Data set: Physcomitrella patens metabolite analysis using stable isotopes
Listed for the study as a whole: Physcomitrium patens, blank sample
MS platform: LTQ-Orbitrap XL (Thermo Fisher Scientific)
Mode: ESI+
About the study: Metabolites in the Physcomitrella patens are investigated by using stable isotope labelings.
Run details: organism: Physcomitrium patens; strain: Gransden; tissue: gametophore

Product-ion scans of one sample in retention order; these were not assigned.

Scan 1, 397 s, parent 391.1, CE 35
#m/z	Intensity (%)
196.1	100
197.1	4

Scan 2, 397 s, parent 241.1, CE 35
#m/z	Intensity (%)
196.1	100

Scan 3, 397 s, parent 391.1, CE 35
#m/z	Intensity (%)
196.1	100
197.1	85

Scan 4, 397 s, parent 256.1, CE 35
#m/z	Intensity (%)
196.2	100

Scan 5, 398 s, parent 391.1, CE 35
#m/z	Intensity (%)
196.1	100
197.1	6

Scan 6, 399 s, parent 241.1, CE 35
#m/z	Intensity (%)
196.1	100

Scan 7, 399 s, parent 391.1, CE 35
#m/z	Intensity (%)
196.1	100
197.1	36

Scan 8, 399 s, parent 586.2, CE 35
#m/z	Intensity (%)
196.1	6
391.0	100

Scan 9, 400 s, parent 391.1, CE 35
#m/z	Intensity (%)
196.1	100
197.1	5

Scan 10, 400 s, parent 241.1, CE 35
#m/z	Intensity (%)
196.1	100

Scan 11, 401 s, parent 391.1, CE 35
#m/z	Intensity (%)
196.1	100
197.1	88

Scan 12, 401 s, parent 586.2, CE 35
#m/z	Intensity (%)
196.1	5
391.1	100

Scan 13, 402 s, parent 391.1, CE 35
#m/z	Intensity (%)
196.1	100
197.1	4

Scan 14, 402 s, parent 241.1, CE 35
#m/z	Intensity (%)
196.1	100

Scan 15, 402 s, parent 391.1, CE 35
#m/z	Intensity (%)
196.0	100
197.1	39
262.1	6

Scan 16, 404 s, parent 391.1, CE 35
#m/z	Intensity (%)
196.1	100
262.1	3

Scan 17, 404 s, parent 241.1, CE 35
#m/z	Intensity (%)
196.1	100

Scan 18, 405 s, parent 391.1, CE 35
#m/z	Intensity (%)
196.1	100
262.1	5

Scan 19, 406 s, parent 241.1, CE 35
#m/z	Intensity (%)
196.1	100

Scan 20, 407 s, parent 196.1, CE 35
#m/z	Intensity (%)
70.1	8
74.1	3
84.1	2
88.1	3
100.1	100
101.2	5
108.0	30
114.1	51
115.0	4
134.1	5
152.0	46
153.1	3
178.1	6
179.1	4

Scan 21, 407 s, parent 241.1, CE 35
#m/z	Intensity (%)
196.2	100

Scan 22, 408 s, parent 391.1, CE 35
#m/z	Intensity (%)
196.1	100
262.1	5

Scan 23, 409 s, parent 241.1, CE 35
#m/z	Intensity (%)
196.1	100

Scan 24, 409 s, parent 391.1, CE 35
#m/z	Intensity (%)
196.1	100
262.1	5

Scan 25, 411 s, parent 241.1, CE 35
#m/z	Intensity (%)
196.1	100

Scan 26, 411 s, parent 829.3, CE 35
#m/z	Intensity (%)
244.0	54
324.9	95
326.2	68
458.0	80
487.9	32
552.9	64
686.1	11
811.1	100

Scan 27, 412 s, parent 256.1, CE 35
#m/z	Intensity (%)
124.0	100
125.0	6

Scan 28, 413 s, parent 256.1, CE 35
#m/z	Intensity (%)
124.1	86
125.0	100

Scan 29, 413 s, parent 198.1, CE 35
#m/z	Intensity (%)
100.1	100
152.1	3
180.0	6

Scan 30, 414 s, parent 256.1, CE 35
#m/z	Intensity (%)
124.0	100
125.0	6

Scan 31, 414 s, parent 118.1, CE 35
#m/z	Intensity (%)
72.0	100

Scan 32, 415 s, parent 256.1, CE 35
#m/z	Intensity (%)
124.0	85
125.0	100
155.1	4
156.1	7
196.1	4
239.2	3
240.0	6

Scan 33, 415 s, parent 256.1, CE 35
#m/z	Intensity (%)
124.0	100
125.0	6
155.1	3

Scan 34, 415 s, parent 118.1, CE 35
#m/z	Intensity (%)
72.1	100

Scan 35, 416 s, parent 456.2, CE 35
#m/z	Intensity (%)
141.1	8
177.0	100
338.8	17

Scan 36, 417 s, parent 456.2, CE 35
#m/z	Intensity (%)
141.1	9
177.0	100
338.1	4
338.8	13

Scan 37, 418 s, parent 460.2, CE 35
#m/z	Intensity (%)
145.1	6
163.1	12
251.1	6
258.9	7
277.0	4
278.6	3
279.9	71
288.4	4
289.1	14
296.2	2
297.2	13
298.0	100
306.9	5
324.2	9
324.9	46
331.3	3
341.9	2
342.8	13
416.4	2
441.4	4
442.2	16

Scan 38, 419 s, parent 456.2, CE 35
#m/z	Intensity (%)
141.0	9
177.0	100
337.9	4
338.7	14

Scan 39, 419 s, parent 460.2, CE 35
#m/z	Intensity (%)
145.1	6
163.0	8
230.2	4
251.0	8
258.5	7
276.1	5
278.5	3
279.3	10
280.0	83
289.0	24
296.3	3
297.2	13
298.0	100
306.7	9
323.4	3
324.2	7
324.9	43
330.9	3
342.7	15
398.2	3
416.5	3
442.1	27

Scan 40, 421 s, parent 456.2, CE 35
#m/z	Intensity (%)
141.0	9
177.0	100
337.7	3
338.8	17

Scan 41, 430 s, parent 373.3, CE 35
#m/z	Intensity (%)
180.1	6
226.2	3
244.1	100
250.2	19
251.3	5
286.2	20
309.3	4
314.1	74

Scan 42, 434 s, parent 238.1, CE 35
#m/z	Intensity (%)
180.0	3
202.0	24
220.1	100
221.1	3

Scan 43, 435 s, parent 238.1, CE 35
#m/z	Intensity (%)
180.0	2
202.1	23
220.0	100
221.0	3

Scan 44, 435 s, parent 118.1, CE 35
#m/z	Intensity (%)
72.1	100

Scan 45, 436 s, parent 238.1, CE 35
#m/z	Intensity (%)
120.0	2
180.2	2
202.1	26
203.2	4
220.1	100
221.0	13

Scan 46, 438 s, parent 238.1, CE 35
#m/z	Intensity (%)
120.0	3
180.0	3
202.1	27
203.1	4
220.0	100
221.0	12

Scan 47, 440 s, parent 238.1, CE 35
#m/z	Intensity (%)
120.1	3
180.0	2
202.0	28
203.1	4
220.1	100
221.1	12

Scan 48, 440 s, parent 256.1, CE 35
#m/z	Intensity (%)
124.0	100
155.1	3

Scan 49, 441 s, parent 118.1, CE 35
#m/z	Intensity (%)
72.0	100

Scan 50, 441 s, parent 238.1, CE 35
#m/z	Intensity (%)
180.0	2
202.1	28
203.0	4
220.0	100
221.0	12

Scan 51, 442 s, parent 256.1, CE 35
#m/z	Intensity (%)
124.1	100
155.2	3

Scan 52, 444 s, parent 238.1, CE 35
#m/z	Intensity (%)
180.0	2
202.1	24
220.1	100
221.1	5

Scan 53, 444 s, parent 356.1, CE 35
#m/z	Intensity (%)
177.1	40
187.2	10
194.1	30
337.7	9
338.7	100

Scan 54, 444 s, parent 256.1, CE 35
#m/z	Intensity (%)
124.1	100
155.1	3

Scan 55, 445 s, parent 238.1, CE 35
#m/z	Intensity (%)
180.1	2
202.1	24
220.0	100
221.1	6

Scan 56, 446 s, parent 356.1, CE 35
#m/z	Intensity (%)
177.0	46
187.3	7
194.1	30
337.1	3
338.0	19
338.7	100

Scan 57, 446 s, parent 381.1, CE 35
#m/z	Intensity (%)
168.3	3
180.3	9
187.3	3
201.0	60
209.8	3
212.1	82
217.3	3
218.3	5
219.1	54
234.2	5
251.2	9
252.0	13
259.2	4
260.4	3
267.1	7
317.2	3
335.3	6
336.1	5
337.1	3
345.3	4
348.8	3
363.0	100

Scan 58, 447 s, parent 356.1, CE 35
#m/z	Intensity (%)
177.1	36
187.2	4
194.1	28
337.5	9
338.6	100

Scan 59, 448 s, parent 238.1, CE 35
#m/z	Intensity (%)
140.1	3
180.1	3
202.1	25
220.1	100
221.1	10

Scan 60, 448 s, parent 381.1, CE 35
#m/z	Intensity (%)
180.1	8
182.8	3
201.0	30
212.2	51
219.1	50
251.1	2
252.2	5
264.9	2
275.1	2
283.3	3
291.1	2
294.9	2
313.8	3
320.3	2
321.1	5
335.1	3
336.0	3
337.3	3
344.8	7
345.4	4
363.1	100
364.1	3

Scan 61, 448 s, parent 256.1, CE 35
#m/z	Intensity (%)
124.0	100
155.1	3

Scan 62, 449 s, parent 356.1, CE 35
#m/z	Intensity (%)
177.0	45
187.2	5
194.1	31
296.2	2
337.0	2
338.0	15
338.7	100

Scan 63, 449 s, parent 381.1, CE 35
#m/z	Intensity (%)
180.3	2
201.0	37
212.1	42
219.1	31
235.3	2
247.0	2
251.2	3
252.1	4
303.0	2
319.2	2
321.1	4
335.3	3
336.7	4
344.7	4
345.3	5
363.0	100
363.9	2
